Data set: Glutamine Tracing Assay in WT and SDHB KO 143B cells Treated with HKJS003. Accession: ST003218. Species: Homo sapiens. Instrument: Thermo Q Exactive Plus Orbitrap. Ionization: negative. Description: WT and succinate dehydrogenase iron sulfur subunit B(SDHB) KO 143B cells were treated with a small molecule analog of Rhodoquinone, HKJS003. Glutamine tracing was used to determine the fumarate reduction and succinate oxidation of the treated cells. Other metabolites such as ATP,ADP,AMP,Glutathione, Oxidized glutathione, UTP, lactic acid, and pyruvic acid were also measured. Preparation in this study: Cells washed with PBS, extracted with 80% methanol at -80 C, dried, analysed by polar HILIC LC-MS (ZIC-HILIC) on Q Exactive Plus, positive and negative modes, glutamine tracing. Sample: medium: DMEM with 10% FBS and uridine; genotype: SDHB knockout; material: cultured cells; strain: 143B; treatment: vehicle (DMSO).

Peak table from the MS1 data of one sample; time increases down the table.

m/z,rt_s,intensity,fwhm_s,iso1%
403.195,116,6.4e4,9,-
243.100,116,5.8e4,8,-
465.290,116,5.8e4,9,-
393.374,116,5.7e4,10,-
367.358,116,2.0e5,7,23
337.312,116,1.8e5,7,-
353.215,116,1.7e5,7,-
410.237,116,1.2e5,9,-
333.280,116,1.0e5,7,-
335.296,116,9.6e4,8,-
354.248,116,9.2e4,9,-
434.237,116,8.3e4,6,-
367.216,116,7.7e4,10,-
462.206,116,5.3e4,10,-
441.253,118,2.5e5,7,34
323.169,118,1.7e5,9,-
393.769,118,1.5e5,9,64
750.544,118,1.5e5,23,-
303.200,118,1.5e5,7,-
714.510,118,1.2e5,19,-
738.510,118,1.1e5,6,-
732.483,118,1.1e5,7,-
393.263,118,1.1e5,6,-
740.524,118,1.0e5,9,-
79.955,118,1.0e5,6,-
327.254,118,9.5e4,9,-
535.284,118,8.3e4,7,-
338.209,118,7.7e4,7,-
341.179,118,7.7e4,17,-
307.159,118,7.6e4,6,-
363.327,118,5.9e4,7,-
341.270,118,5.6e4,6,-
381.247,118,5.3e4,10,-
295.264,118,3.7e5,7,25
418.279,118,2.4e5,9,25
362.237,118,1.9e5,7,-
321.174,118,1.8e5,8,-
555.273,118,1.5e5,9,-
485.279,118,1.5e5,13,35
339.327,118,1.3e5,7,-
356.263,118,1.1e5,8,-
250.145,118,9.8e4,9,-
688.493,118,7.7e4,19,-
487.286,118,7.5e4,34,-
655.422,118,6.2e4,6,-
323.296,118,5.9e4,10,-
275.169,119,2.0e5,7,-
173.046,119,1.7e5,7,-
119.024,119,1.7e5,6,-
146.035,119,1.6e5,7,-
854.592,119,1.6e5,16,-
386.237,119,1.4e5,9,-
293.143,119,1.4e5,7,-
263.129,119,1.2e5,6,-
262.096,119,1.1e5,7,-
329.249,119,1.0e5,10,-
360.222,119,9.6e4,9,-
380.255,119,8.2e4,7,-
239.105,119,7.5e4,9,-
459.327,119,7.3e4,9,-
187.097,119,6.8e4,17,-
313.239,119,6.7e4,13,-
367.231,119,6.4e4,10,-
342.247,119,6.2e4,6,-
328.231,119,3.2e5,6,25
305.249,119,2.9e5,10,28
350.216,119,2.5e5,7,-
327.233,119,1.8e5,10,-
511.305,119,1.6e5,6,-
249.083,119,1.2e5,9,-
334.206,119,9.5e4,6,-
253.231,119,9.3e4,5,-
529.306,119,8.2e4,9,-
295.137,119,8.1e4,6,-
395.389,119,6.7e4,9,-
417.243,119,6.0e4,23,-
397.307,119,5.6e4,7,-
722.515,120,3.5e5,16,-
870.587,120,3.0e5,17,39
892.572,120,2.3e5,11,58
742.541,120,2.2e5,27,-
483.274,120,2.1e5,9,29
843.560,120,2.0e5,11,-
894.587,120,1.9e5,13,-
277.217,120,1.9e5,8,-
840.540,120,1.8e5,10,-
249.154,120,1.6e5,7,-
852.577,120,1.3e5,14,-
293.249,120,1.3e5,6,-
265.218,120,9.1e4,11,-
329.270,120,9.0e4,7,-
325.238,120,8.9e4,7,-
890.556,120,7.1e4,7,-
256.086,120,6.8e4,10,-
297.047,120,6.1e4,11,-
285.243,120,6.1e4,7,-
756.555,120,5.3e4,9,-
303.233,121,2.1e5,17,30
299.259,121,1.9e5,10,-
251.096,121,9.5e4,13,-
